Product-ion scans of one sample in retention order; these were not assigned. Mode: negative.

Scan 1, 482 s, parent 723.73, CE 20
mz,intensity
723.47,100
499.95,3
457.22,13
284.30,5
283.65,5
283.26,85

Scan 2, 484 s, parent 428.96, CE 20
mz,intensity
429.02,54
428.89,62
408.94,100
388.88,41
368.90,46
348.96,74
324.99,35
305.28,26
305.00,64
303.07,32
285.03,37
283.10,35
256.96,31
196.92,29

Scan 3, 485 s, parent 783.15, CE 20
mz,intensity
782.83,43
682.89,41
678.94,100
642.89,52
622.94,41
618.91,39
598.97,50
574.94,41
552.89,59
519.00,38
517.22,59
514.97,67
478.95,38
468.91,46

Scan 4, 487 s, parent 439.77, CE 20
mz,intensity
439.98,100
419.94,29
399.96,20
383.22,14
382.23,19
379.98,27
361.99,7
359.99,21
353.85,12
352.02,13
336.01,9
319.99,8
316.05,19
223.14,7

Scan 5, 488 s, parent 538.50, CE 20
mz,intensity
538.26,67
518.92,100
478.86,55
455.04,52
438.95,70
375.23,52
374.93,40
355.04,38
350.97,50
350.08,48
329.05,42
327.05,90
324.98,40
311.01,48

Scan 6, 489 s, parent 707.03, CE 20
mz,intensity
706.90,52
686.88,24
661.33,100
646.89,20
626.99,21
606.95,29
562.94,25
542.96,30
538.91,22
502.91,20
483.05,22
462.94,24
341.02,17
305.00,19

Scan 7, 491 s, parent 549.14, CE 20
mz,intensity
549.39,22
548.97,100
528.90,42
508.95,25
503.13,60
488.96,30
468.90,26
448.96,23
428.95,23
404.98,42
384.98,33
340.96,23
317.06,23
283.28,30

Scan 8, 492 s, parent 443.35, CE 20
mz,intensity
427.74,2
427.14,62
402.95,3
359.12,100

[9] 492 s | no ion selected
mz,intensity
737.00,94
723.91,100
565.64,31
505.75,50
489.68,69
476.70,94
462.71,19
438.00,94
414.88,38
406.29,19

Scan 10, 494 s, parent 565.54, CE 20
mz,intensity
565.56,75
565.27,35
525.94,38
462.14,30
444.78,35
400.95,42
365.82,35
362.10,30
360.97,100
354.02,57
325.05,30
321.06,28
306.95,40
226.95,45

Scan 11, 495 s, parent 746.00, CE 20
mz,intensity
746.12,51
745.85,71
725.88,100
705.88,81
661.42,45
625.93,62
587.90,59
581.88,56
579.98,40
566.03,54
521.92,56
433.22,40
372.00,38
353.96,46

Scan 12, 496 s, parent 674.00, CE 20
mz,intensity
674.34,66
673.84,100
653.89,61
633.92,54
613.60,43
593.94,61
590.04,37
553.92,94
396.99,47
379.10,37
316.99,50
298.95,34
286.30,54
119.31,54

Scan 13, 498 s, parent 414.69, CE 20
mz,intensity
414.93,100
394.93,31
374.95,29
354.96,49
346.93,7
334.96,24
330.97,16
328.96,10
326.98,11
315.03,13
311.00,15
306.95,10
291.05,11
270.99,7

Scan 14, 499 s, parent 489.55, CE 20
mz,intensity
489.24,2
443.20,4
427.56,3
427.15,67
360.20,4
359.64,5
359.14,100

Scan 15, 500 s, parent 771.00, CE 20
mz,intensity
770.83,92
710.92,55
690.91,58
670.92,56
626.89,100
527.02,48
520.86,40
506.99,56
496.99,61
482.93,56
464.99,45
448.88,47
436.89,68
333.06,45

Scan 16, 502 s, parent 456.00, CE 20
mz,intensity
455.97,6
415.90,2
387.95,3
375.97,2
332.00,2
312.03,2
284.26,100
189.06,4
145.00,2

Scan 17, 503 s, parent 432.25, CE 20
mz,intensity
432.26,47
431.95,97
411.94,83
392.08,39
372.32,26
371.95,41
332.05,29
324.01,22
259.00,23
248.06,31
195.06,23
175.00,100
155.11,33
145.02,24

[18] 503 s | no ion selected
mz,intensity
574.20,17
490.08,38
426.94,100

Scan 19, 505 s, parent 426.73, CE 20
mz,intensity
406.92,15
386.99,10
370.21,37
369.22,100
368.26,13
366.95,5
347.01,8
342.98,3
340.98,8
338.98,3
327.07,3
318.95,6
307.16,4
302.96,5

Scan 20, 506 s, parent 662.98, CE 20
mz,intensity
663.32,100
662.88,69
642.90,43
622.91,26
582.89,36
562.93,45
542.88,28
522.87,29
478.98,24
438.90,27
434.93,26
414.96,28
412.92,25
342.99,23

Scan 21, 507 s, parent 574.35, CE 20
mz,intensity
574.17,100
554.90,24
553.92,27
534.92,20
533.90,50
514.92,21
513.92,22
493.89,20
473.94,31
403.00,19
389.99,23
367.00,29
320.97,17
249.01,18

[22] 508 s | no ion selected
mz,intensity
603.82,48
552.50,10
455.71,14
446.00,100

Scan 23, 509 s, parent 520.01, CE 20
mz,intensity
520.05,100
499.94,9
474.20,7
471.94,13
459.95,9
439.97,7
419.99,9
417.79,7
415.96,10
396.02,8
356.02,16
335.98,9
304.02,14
172.05,8

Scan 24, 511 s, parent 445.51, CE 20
mz,intensity
429.73,3
429.14,68
428.15,2
417.20,2
361.96,4
361.61,4
361.13,100
360.16,15
359.12,4

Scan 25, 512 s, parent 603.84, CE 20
mz,intensity
603.91,100
585.87,17
583.94,29
563.86,32
543.90,22
523.92,30
503.91,30
483.90,20
479.94,19
459.92,19
435.94,22
334.17,18
326.97,21
307.03,29

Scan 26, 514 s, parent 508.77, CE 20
mz,intensity
508.94,100
488.95,53
468.92,38
448.94,32
428.91,39
408.94,32
404.94,29
388.99,17
384.99,22
380.96,17
364.99,28
344.97,24
325.00,15
305.04,21

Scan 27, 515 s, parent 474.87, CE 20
mz,intensity
475.17,66
474.89,100
454.94,48
434.91,78
414.92,51
394.99,34
374.99,29
370.99,26
355.02,18
351.04,23
334.97,16
331.00,32
315.00,15
311.04,16

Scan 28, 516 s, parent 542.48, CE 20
mz,intensity
522.90,100
502.97,45
482.95,73
462.94,73
456.80,47
442.92,71
438.91,81
398.95,67
378.99,74
376.95,82
358.99,56
331.00,62
321.01,41
310.98,40

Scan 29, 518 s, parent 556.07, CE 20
mz,intensity
555.97,100
535.92,34
515.96,47
495.91,22
475.92,20
455.96,21
431.99,23
391.96,24
367.96,16
352.02,26
343.99,18
322.98,15
303.01,18
299.03,15

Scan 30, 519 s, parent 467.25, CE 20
mz,intensity
466.94,100
446.92,41
427.01,20
406.93,24
398.98,22
386.90,15
367.00,36
362.93,13
346.99,12
342.96,31
340.99,16
322.98,43
314.99,10
302.97,23

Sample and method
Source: Mus musculus
Acquired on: ABI Sciex 5500 QTrap
Time: embryonic day 18.5
Material: embryonic eye lens
Genotype: Gpx4 knockout
Method: precursor scan 283, negative mode, C18
Sample: chromatography: Reversed phase; Thermo Accucore C18 (100 x 4.6mm, 2um); sample source: Eye lens tissue
Study: Deficiency in glutathione peroxidase 4 (GPX4) results in abnormal lens development and newborn cataract
